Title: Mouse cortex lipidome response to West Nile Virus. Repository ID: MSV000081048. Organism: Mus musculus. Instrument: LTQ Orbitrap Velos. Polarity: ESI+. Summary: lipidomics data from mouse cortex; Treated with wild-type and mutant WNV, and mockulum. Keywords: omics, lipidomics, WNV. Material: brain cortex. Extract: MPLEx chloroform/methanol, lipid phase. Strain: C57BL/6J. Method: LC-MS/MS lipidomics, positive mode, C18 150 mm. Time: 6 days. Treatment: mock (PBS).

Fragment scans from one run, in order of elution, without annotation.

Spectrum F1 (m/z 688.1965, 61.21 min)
149.044 49
151.041 20
167.055 14
221.084 30
222.084 14
223.081 29
225.043 29
227.039 23
239.094 18
241.091 17
285.008 14
287.006 24
341.016 14
342.018 15
343.014 48
344.015 19
345.012 20
355.069 17
356.070 15
357.067 51
358.067 24
359.030 33
360.028 33
361.025 100
362.025 38
363.023 35
431.085 21
433.084 20

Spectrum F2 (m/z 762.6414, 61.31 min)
184.026 100
185.000 6
565.669 3
577.608 15
583.549 7

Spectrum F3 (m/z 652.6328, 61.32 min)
142.133 9
143.099 11
145.008 12
146.040 13
154.985 10
157.138 10
173.144 13
174.089 10
195.139 9
197.144 12
199.218 25
201.134 9
207.121 9
211.160 12
214.234 10
223.160 8
224.104 11
225.076 11
254.282 9
267.231 9
293.272 15
294.233 14
341.313 100
342.389 76
367.298 13
368.454 13
385.226 9
634.736 27

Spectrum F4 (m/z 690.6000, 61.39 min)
163.166 2
191.052 3
249.113 1
265.287 4
287.241 4
341.298 35
349.326 5
351.388 3
358.360 2
361.396 3
403.359 1
433.156 6
435.240 3
437.702 2
549.510 4
550.598 2
575.734 1
591.628 5
592.688 2
597.627 2
627.618 6
633.779 2
645.636 32
655.543 4
656.263 2
672.672 19
673.499 8
690.597 100

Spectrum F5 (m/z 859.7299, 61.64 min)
95.086 3
110.021 6
120.966 18
124.999 2
184.073 100
185.076 23
186.077 13
207.997 90
209.002 8
229.096 2
490.389 2
652.538 15
674.518 30
795.226 2

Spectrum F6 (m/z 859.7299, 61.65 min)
415.366 17
416.320 11
446.217 10
466.388 38
506.450 28
507.425 69
512.491 8
529.225 9
577.544 9
636.647 19
652.634 28
674.672 100
679.597 22
682.624 21
697.894 16
771.973 10
772.678 24
796.925 8
799.994 15
811.723 12
841.786 44
842.731 18

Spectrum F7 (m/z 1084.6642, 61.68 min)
452.318 2
472.354 3
473.240 2
478.395 2
727.728 3
1011.621 34
1052.837 2
1067.572 100
1068.311 5
1069.190 5

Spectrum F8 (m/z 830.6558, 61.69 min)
182.896 4
184.020 52
414.325 8
446.316 5
537.464 3
562.646 3
632.796 8
667.730 10
686.816 5
690.079 13
706.683 9
712.651 4
719.449 3
751.429 4
787.607 100
788.549 2
812.903 12

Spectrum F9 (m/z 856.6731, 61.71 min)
184.029 53
353.380 3
465.325 3
493.916 6
543.488 8
573.714 3
592.582 4
649.610 4
661.597 5
672.054 3
672.764 7
673.922 3
758.582 3
769.784 4
782.947 4
796.763 55
797.771 100
819.588 5
826.636 4
838.037 3
838.809 7

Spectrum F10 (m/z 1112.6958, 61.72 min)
675.204 7
731.266 23
787.330 62
843.391 100
899.453 57
955.516 19
1011.581 4

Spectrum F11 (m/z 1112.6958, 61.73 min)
899.626 7
955.641 41
1011.705 100
1012.634 3
1067.744 80
1068.801 2

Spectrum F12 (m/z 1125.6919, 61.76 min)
283.167 2
473.316 3
475.512 2
476.983 3
607.425 3
704.773 2
728.711 4
793.626 2
821.040 2
843.816 5
857.038 3
898.447 3
899.651 45
931.724 2
955.652 100
956.703 3
983.020 3
1011.704 78
1012.847 2
1015.452 3
1025.855 4
1067.807 42
1068.800 3
1106.945 4
1108.155 10
1108.906 3

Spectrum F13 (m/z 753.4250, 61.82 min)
292.248 16
361.141 8
364.432 20
386.309 24
389.458 12
392.374 52
393.399 56
409.499 14
413.196 47
414.216 22
415.324 11
485.326 29
572.921 68
605.977 14
645.639 14
654.561 19
655.656 77
690.734 22
694.665 67
695.615 31
696.524 8
699.659 8
710.709 18
711.574 58
717.792 8
734.620 15
735.825 100
736.683 34

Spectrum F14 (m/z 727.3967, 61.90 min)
237.246 3
333.404 24
335.383 14
340.060 18
340.995 10
342.097 23
351.376 100
352.388 52
353.383 68
708.336 2
709.515 20
710.389 95

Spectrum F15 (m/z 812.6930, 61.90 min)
92.948 2
95.084 4
120.022 3
120.966 10
137.860 3
146.981 5
184.073 100
185.077 8
203.027 3
205.973 3
207.997 77
215.952 3
242.815 3
246.018 3
284.293 7
519.823 3
605.553 11
627.529 6
632.630 29
660.090 3
730.998 3
737.879 3
793.544 4

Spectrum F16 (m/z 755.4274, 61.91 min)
191.106 3
275.116 4
351.157 3
387.183 3
394.400 3
466.480 6
470.338 6
514.401 4
571.600 10
573.576 20
591.623 7
608.755 7
614.627 4
619.864 3
629.262 4
656.642 6
695.535 41
697.514 100
698.435 8
711.600 18
712.462 7
736.758 27
737.847 6
738.684 3

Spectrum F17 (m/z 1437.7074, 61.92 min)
646.469 38
657.764 32
730.470 26
786.521 45
787.534 76
807.433 27
810.127 41
811.620 70
825.604 25
826.719 49
875.395 31
1052.791 30
1053.685 56
1064.241 42
1074.835 24
1112.013 31
1180.745 28
1196.806 27
1223.150 30
1296.986 77
1376.877 33
1378.183 55
1392.649 57
1394.092 39
1402.080 33
1419.139 100
1419.919 78
1420.775 30

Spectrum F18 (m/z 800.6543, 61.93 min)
166.166 7
184.041 100
371.673 7
407.188 8
480.360 19
512.011 9
532.613 9
547.438 9
548.315 40
606.797 22
617.788 42
618.690 72
619.716 12
620.756 55
621.876 23
622.930 27
627.460 9
635.689 15
636.659 42
637.695 39
638.668 27
659.586 30
660.450 19
703.337 12
741.731 19
750.640 19
782.495 17
795.300 13

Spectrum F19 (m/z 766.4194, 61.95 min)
95.085 4
97.101 3
120.965 5
121.099 2
135.116 3
164.008 4
184.073 23
186.077 5
203.179 3
252.267 11
264.268 100
282.278 6
294.312 3
295.316 2
339.288 8
574.585 2
588.619 3
604.606 3
625.514 13
668.474 11
723.523 2

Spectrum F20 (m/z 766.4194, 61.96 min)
184.081 89
184.983 30
264.200 56
307.248 18
323.317 16
365.169 17
403.371 30
526.752 14
552.580 16
555.290 20
586.008 28
586.651 75
604.600 14
617.700 38
619.636 82
620.646 40
621.855 16
625.706 16
641.671 36
642.720 22
668.615 61
686.359 24
705.705 21
706.727 19
721.458 14
723.760 66
729.897 14
748.098 100

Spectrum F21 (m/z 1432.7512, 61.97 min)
441.219 40
554.277 54
559.525 46
652.425 52
683.555 80
684.619 40
723.932 53
782.360 61
794.600 54
797.583 71
798.708 57
807.450 37
827.515 57
830.366 39
848.018 36
909.749 43
950.800 65
1047.314 81
1149.556 98
1274.201 36
1345.328 100
1372.398 44
1373.051 47
1373.973 44
1375.225 63
1390.099 42
1400.240 77
1415.212 61

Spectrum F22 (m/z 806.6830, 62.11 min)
264.241 37
278.255 4
614.695 4
626.673 100
627.325 3
628.698 12
644.693 36

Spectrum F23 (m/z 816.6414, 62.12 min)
184.095 100
185.031 3
396.124 12
506.441 3
559.691 8
562.736 8
622.711 19
626.822 3
675.655 54
692.661 6
700.634 6
718.897 25
729.713 8
752.630 5
757.903 20
773.762 15
798.801 27
799.838 5
800.761 7

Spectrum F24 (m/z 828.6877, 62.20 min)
184.064 11
270.216 7
547.270 27
572.295 7
576.580 24
587.268 18
599.706 9
600.413 6
643.657 9
648.646 12
666.943 57
684.362 12
687.730 13
694.953 41
705.687 23
730.513 29
742.427 10
769.791 100
785.702 46
801.886 17
810.786 89
811.612 11

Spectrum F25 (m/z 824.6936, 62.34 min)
133.101 8
146.982 38
184.073 100
189.127 8
262.252 19
263.256 20
289.853 8
378.669 7
378.687 7
619.597 28
641.592 24
644.624 9
683.594 24
765.576 44
800.203 9

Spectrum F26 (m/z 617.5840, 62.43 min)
135.131 4
264.299 13
265.332 9
279.245 6
291.284 4
293.287 5
305.270 15
307.315 100
309.386 21
310.314 5
321.284 3
327.357 9
333.352 20
334.387 6
335.406 2
351.401 7
473.452 2
581.693 9
599.646 61
600.548 4

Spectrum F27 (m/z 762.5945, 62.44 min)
184.009 100
184.973 7
186.125 3
369.381 3
392.387 3
393.289 8
394.323 10
395.421 8
396.392 2
577.658 11
621.726 11
744.665 5

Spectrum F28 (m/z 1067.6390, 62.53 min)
98.979 2
229.790 2
355.024 2
408.124 3
648.586 2
654.603 3
787.329 18
843.389 91
870.424 3
899.453 100
916.586 2
917.508 3
955.515 92
1011.578 15

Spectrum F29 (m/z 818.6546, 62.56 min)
184.073 100
409.287 3
463.118 5
469.427 8
562.503 4
656.666 25
711.741 11
759.742 5
775.996 20
783.406 7

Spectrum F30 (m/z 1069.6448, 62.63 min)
956.748 4
957.677 14
1012.710 16
1013.704 100

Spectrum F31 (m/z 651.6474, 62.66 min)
142.044 3
143.025 5
145.129 5
146.155 4
157.149 5
169.200 4
173.135 4
182.085 3
183.132 3
209.116 4
210.121 3
211.025 5
240.120 3
293.310 4
297.277 5
341.337 18
342.344 26
368.274 9
384.351 4
575.876 4
594.596 100
595.374 7
597.595 4
620.859 4
621.813 3
622.834 8
634.815 71
635.804 5

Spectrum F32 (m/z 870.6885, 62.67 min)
184.017 100
504.480 4
606.507 3
852.075 2

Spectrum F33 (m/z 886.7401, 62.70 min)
96.967 4
101.976 5
127.111 3
143.845 4
252.268 20
264.268 100
282.280 11
327.125 4
416.852 3
448.128 4
474.716 5
611.954 4
618.622 9
630.617 39
631.037 4
631.589 5
632.628 8
648.625 12
738.601 4

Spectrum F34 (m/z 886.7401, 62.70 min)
648.781 9
666.794 5
810.746 100
811.621 4
812.582 2
828.818 18
850.870 5
852.017 3
886.733 11

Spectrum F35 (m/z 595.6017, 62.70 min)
309.326 19
310.309 72
311.313 100
312.316 21
327.336 25
328.340 35
329.343 7

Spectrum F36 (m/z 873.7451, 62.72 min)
125.000 7
184.073 100
185.076 28
186.077 16

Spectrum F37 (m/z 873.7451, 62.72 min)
184.108 76
184.991 42
186.153 31
423.439 13
429.142 15
467.549 11
507.534 19
515.764 14
525.516 6
551.618 10
563.607 10
589.644 44
631.646 4
645.746 16
657.648 17
676.841 14
684.694 14
711.524 15
725.633 5
775.341 13
801.751 28
815.566 6
855.684 100

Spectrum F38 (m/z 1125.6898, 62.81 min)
463.364 20
472.176 19
475.459 14
498.120 13
499.446 14
500.413 6
503.456 43
510.213 11
514.439 22
526.313 19
593.535 19
637.552 11
683.573 17
785.325 7
853.935 11
857.827 5
1064.103 27
1067.801 100
1094.011 27
1098.267 5
1107.435 5
1108.890 31

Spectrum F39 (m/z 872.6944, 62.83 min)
183.983 100
184.981 23
186.012 10
466.338 2
478.088 2
506.384 6
608.553 5
836.927 3
854.158 4
855.017 15

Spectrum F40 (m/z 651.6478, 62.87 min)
141.093 3
155.105 4
159.115 3
167.035 3
169.153 3
197.237 4
199.079 6
201.235 2
207.064 4
209.137 2
235.233 4
267.334 6
283.256 4
283.887 2
293.203 5
325.388 6
341.306 37
367.300 7
520.487 3
529.669 2
559.614 2
579.839 3
595.444 4
620.821 3
621.803 14
631.659 7
633.690 100
634.333 3

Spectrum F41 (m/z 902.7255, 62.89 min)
434.455 31
505.361 66
589.731 23
610.692 26
639.984 13
687.598 11
724.776 28
771.637 39
802.458 38
804.654 21
808.429 22
815.248 25
845.292 33
846.664 76
867.132 100
884.590 12
885.601 65

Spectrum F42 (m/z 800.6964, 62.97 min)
263.211 28
490.403 20
528.343 34
548.448 65
564.554 23
653.764 27
674.553 15
682.865 50
741.697 60
758.864 48
767.751 66
771.334 90
782.848 36
783.800 100

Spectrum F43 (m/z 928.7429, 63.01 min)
275.272 8
327.053 11
550.302 14
562.382 10
577.371 9
630.533 48
636.779 9
665.438 12
666.083 9
705.857 12
727.612 16
804.484 19
828.023 13
833.940 10
839.911 24
841.390 36
845.633 13
849.973 17
864.755 16
867.876 17
868.529 28
869.708 24
881.034 8
891.938 13
898.703 10
909.795 23
910.847 100
911.921 23

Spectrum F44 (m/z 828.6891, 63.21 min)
101.006 3
105.964 2
130.009 2
184.073 100
223.229 2
277.873 2
314.201 2
340.848 3
386.033 2
687.625 19

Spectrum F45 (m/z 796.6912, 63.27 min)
252.268 15
253.272 13
254.275 3
264.268 100
265.271 99
266.275 27
282.279 12
283.282 11
284.285 4
369.391 2
618.645 3

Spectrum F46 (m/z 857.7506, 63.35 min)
139.863 4
184.073 100
185.076 11
195.824 4
207.997 13
209.159 4
271.957 4
331.850 4
336.194 4
437.139 4
458.528 4
526.502 4
615.620 5
673.519 8
839.660 4

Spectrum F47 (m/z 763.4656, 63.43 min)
184.015 79
185.012 8
281.116 4
282.048 7
283.097 5
283.984 4
285.093 3
322.000 23
371.176 3
389.434 35
407.453 100
431.261 4
432.158 3
433.269 3
505.172 4
506.213 5
507.174 6
508.197 8
578.661 2
621.586 3
622.748 2
746.364 38

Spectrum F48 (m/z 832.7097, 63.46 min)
184.122 37
338.767 15
394.337 11
414.301 17
470.203 10
475.512 41
492.531 16
493.571 37
535.806 33
550.752 10
580.456 10
617.935 13
632.760 37
652.757 26
668.778 13
670.720 31
691.743 36
709.695 23
752.049 94
773.668 100
789.859 18
796.777 22
798.108 22
814.807 45
815.711 23

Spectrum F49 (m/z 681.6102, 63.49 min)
140.937 3
185.133 7
251.152 2
264.933 4
271.296 3
321.284 5
331.266 4
341.349 3
405.186 6
413.087 11
429.071 6
441.293 10
583.714 5
616.029 11
619.873 3
621.363 6
663.442 11
676.089 5
681.605 100

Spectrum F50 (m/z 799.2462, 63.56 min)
264.230 25
265.305 47
266.232 27
267.274 8
283.041 3
445.717 3
604.813 3
605.635 2
606.793 5
615.871 14
616.746 73
617.804 60
618.729 100
619.908 9
620.797 12
633.716 5
634.772 24
635.662 10
636.738 25
756.789 2

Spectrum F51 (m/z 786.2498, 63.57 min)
184.067 70
184.993 28
392.424 68
460.461 17
533.466 22
544.605 100
623.790 14
627.709 22
645.312 9
670.521 51
688.851 56
708.723 13
726.619 38
732.646 19
739.700 18
743.880 67
767.941 99
768.919 90
